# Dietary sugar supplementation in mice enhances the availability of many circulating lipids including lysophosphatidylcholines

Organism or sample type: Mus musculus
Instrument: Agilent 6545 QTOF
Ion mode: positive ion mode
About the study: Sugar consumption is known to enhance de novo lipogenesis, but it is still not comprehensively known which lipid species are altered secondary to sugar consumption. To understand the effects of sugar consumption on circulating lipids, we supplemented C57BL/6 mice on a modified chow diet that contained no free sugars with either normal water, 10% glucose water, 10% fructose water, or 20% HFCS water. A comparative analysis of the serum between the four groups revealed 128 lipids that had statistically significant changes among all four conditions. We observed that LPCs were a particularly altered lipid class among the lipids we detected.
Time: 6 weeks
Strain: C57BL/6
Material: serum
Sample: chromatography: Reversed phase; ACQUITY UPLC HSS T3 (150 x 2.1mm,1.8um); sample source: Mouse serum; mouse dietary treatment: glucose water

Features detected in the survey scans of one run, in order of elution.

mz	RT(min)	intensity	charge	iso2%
836.7	19.45	1.2e3	1	-
903.7	19.45	4.5e2	-	-
802.6	19.46	9.1e2	-	-
920.6	19.46	4.1e2	-	-
848.7	19.47	7.0e2	1	-
809.6	19.47	3.5e2	-	-
825.7	19.47	2.5e2	-	-
822.6	19.48	1.2e3	1	-
788.7	19.48	4.9e2	-	-
609.6	19.48	3.8e2	-	-
667.7	19.49	1.2e3	-	-
818.6	19.49	3.8e2	-	-
548.5	19.50	5.1e2	-	-
787.7	19.50	8.0e2	-	-
800.7	19.51	3.6e2	-	-
668.7	19.51	3.5e2	-	-
936.6	19.51	3.2e2	-	-
369.4	19.51	2.7e2	-	-
732.6	19.52	6.5e2	1	-
484.4	19.52	3.5e2	-	-
704.5	19.52	3.4e2	-	-
288.9	19.52	2.6e2	-	-
754.6	19.53	3.6e2	-	-
429.4	19.55	1.0e3	-	-
430.4	19.55	4.9e2	-	-
220.9	19.55	4.6e2	-	-
159.0	19.55	3.9e2	-	-
748.5	19.55	3.4e2	-	-
864.5	19.55	3.1e2	-	-
177.0	19.55	3.0e2	-	-
808.6	19.58	5.3e2	-	-
804.6	19.59	1.4e3	1	-
783.6	19.59	1.3e3	1	-
446.4	19.59	7.7e2	-	-
826.6	19.60	7.8e2	1	-
771.6	19.60	4.2e2	-	-
283.3	19.61	8.0e2	-	-
805.6	19.62	7.5e2	1	-
704.5	19.62	3.4e2	-	-
756.6	19.63	2.7e2	-	-
716.4	19.64	3.6e2	-	-
369.4	19.65	4.1e2	-	-
470.4	19.68	5.0e2	-	-
242.9	19.68	4.5e2	-	-
528.4	19.71	4.3e2	-	-
792.7	19.72	1.1e3	-	-
917.6	19.72	5.0e2	-	-
890.6	19.72	4.8e2	-	-
440.4	19.72	3.7e2	-	-
784.7	19.73	1.2e3	-	-
565.6	19.73	3.6e2	-	-
848.6	19.74	1.2e3	1	-
591.5	19.74	8.7e2	-	-
900.7	19.74	7.8e2	1	-
911.8	19.74	4.2e2	-	-
630.6	19.74	4.0e2	-	-
897.8	19.74	8.8e2	1	-
648.6	19.74	5.1e2	-	-
793.7	19.75	8.2e2	-	-
766.7	19.76	6.7e2	-	-
758.6	19.77	6.2e2	1	-
780.6	19.77	4.2e2	-	-
823.6	19.78	4.3e2	-	-
766.7	19.79	7.1e2	1	-
874.6	19.79	4.9e2	-	-
891.6	19.79	4.5e2	-	-
871.8	19.79	4.4e2	1	-
822.6	19.80	6.1e2	-	-
429.4	19.80	5.5e2	-	-
430.4	19.81	6.2e2	-	-
633.5	19.82	4.6e2	-	-
741.5	19.82	4.5e2	-	-
809.7	19.83	3.4e2	-	-
748.5	19.83	2.9e2	-	-
612.6	19.84	9.8e2	1	-
667.5	19.85	6.4e2	-	-
742.5	19.85	3.8e2	-	-
596.5	19.87	3.8e2	-	-
529.5	19.87	3.8e2	-	-
684.2	19.88	9.9e2	-	-
685.2	19.89	7.5e2	1	-
659.5	19.90	1.0e3	1	-
620.6	19.90	8.5e2	1	-
743.6	19.90	4.3e2	-	-
634.6	19.90	4.0e2	-	-
704.5	19.91	3.4e2	-	-
283.3	19.92	8.1e2	-	-
339.3	19.94	9.0e2	-	-
603.5	19.94	5.2e2	-	-
484.4	19.94	4.7e2	-	-
640.6	19.94	3.7e2	-	-
672.4	19.95	3.0e2	-	-
572.4	19.96	9.0e2	-	-
369.4	19.97	8.1e2	-	-
616.6	19.97	4.8e2	-	-
440.4	19.97	4.8e2	-	-
478.4	19.97	4.5e2	-	-
594.6	19.97	4.4e2	-	-
576.6	19.97	2.9e2	-	-
599.4	19.98	5.3e2	-	-
741.5	19.98	4.8e2	-	-
664.5	19.98	3.7e2	-	-
892.5	19.98	3.4e2	-	-
576.5	19.98	5.1e2	-	-
801.7	19.98	5.0e2	-	-
206.1	19.98	3.3e2	-	-
766.6	19.98	3.0e2	-	-
619.6	19.99	4.7e2	-	-
590.5	19.99	4.0e2	-	-
936.6	19.99	3.3e2	-	-
589.5	20.00	5.0e2	-	-
632.6	20.00	3.2e2	-	-
575.5	20.01	1.3e3	-	-
150.1	20.01	8.5e2	-	-
205.1	20.02	1.7e3	-	-
618.6	20.02	8.8e2	-	-
402.4	20.02	6.2e2	-	-
604.6	20.02	5.4e2	-	-
203.1	20.03	3.9e2	-	-
736.6	20.03	5.9e2	1	-
834.7	20.06	3.6e2	-	-
880.6	20.08	2.5e2	-	-
563.4	20.09	7.0e2	1	-
642.6	20.09	3.1e2	-	-
668.6	20.10	7.3e2	1	-
808.7	20.10	2.9e2	-	-
646.6	20.11	4.1e2	-	-
678.6	20.12	4.8e2	-	-
220.9	20.18	5.1e2	-	-
704.5	20.18	4.2e2	-	-
748.5	20.18	2.8e2	-	-
216.9	20.19	3.5e2	-	-
780.7	20.23	5.2e2	-	-
822.7	20.25	1.0e3	-	-
836.6	20.25	4.1e2	-	-
800.7	20.25	3.6e2	-	-
660.5	20.26	5.4e2	-	-
242.9	20.28	5.2e2	-	-
284.3	20.33	2.7e2	-	-
666.6	20.35	3.9e2	-	-
259.2	20.37	4.1e2	-	-
216.9	20.37	4.0e2	-	-
440.4	20.37	3.3e2	-	-
1079.9	20.38	1.4e3	1	30
688.6	20.38	6.6e2	1	-
662.6	20.38	3.7e2	-	-
892.5	20.38	3.4e2	-	-
551.4	20.39	6.0e2	-	-
769.6	20.39	5.7e2	-	-
850.7	20.39	3.1e2	-	-
815.7	20.42	5.4e2	-	-
716.4	20.42	3.3e2	-	-
760.6	20.42	5.0e2	-	-
656.6	20.42	3.3e2	-	-
782.6	20.43	3.0e2	-	-
695.7	20.45	3.4e2	-	-
748.5	20.45	3.0e2	-	-
685.4	20.46	2.6e2	-	-
680.7	20.47	1.2e3	1	-
615.6	20.47	1.1e3	1	-
593.6	20.47	8.8e2	1	-
816.7	20.47	2.9e2	-	-
694.7	20.49	7.3e2	-	-
752.6	20.50	3.7e2	-	-
617.5	20.50	3.4e2	-	-
288.9	20.51	3.9e2	-	-
484.4	20.52	5.3e2	-	-
908.6	20.56	2.8e2	-	-
704.5	20.57	4.5e2	-	-
673.5	20.57	2.2e2	-	-
671.5	20.58	1.6e3	-	-
666.6	20.59	5.2e2	1	-
687.5	20.60	4.0e2	-	-
614.6	20.64	4.2e2	-	-
794.7	20.65	4.8e2	1	-
635.5	20.65	3.9e2	-	-
899.8	20.66	4.3e2	-	-
579.5	20.66	3.2e2	-	-
593.5	20.67	4.5e2	-	-
850.7	20.67	4.1e2	-	-
658.6	20.67	3.8e2	-	-
825.6	20.67	3.5e2	-	-
752.6	20.68	4.0e2	-	-
792.6	20.68	3.9e2	-	-
802.6	20.69	1.0e3	1	-
824.6	20.71	6.0e2	-	-
660.6	20.72	3.7e2	-	-
716.4	20.76	3.5e2	-	-
785.2	20.76	4.9e2	-	-
288.9	20.79	3.6e2	-	-
692.7	20.80	3.9e2	-	-
220.9	20.81	4.0e2	-	-
686.6	20.82	7.9e2	-	-
687.6	20.82	5.6e2	-	-
1318.2	20.82	3.7e2	-	-
722.6	20.82	3.1e2	-	-
749.7	20.83	1.4e3	1	-
727.6	20.84	1.2e3	1	-
709.7	20.85	1.1e3	1	-
369.4	20.85	6.5e2	-	-
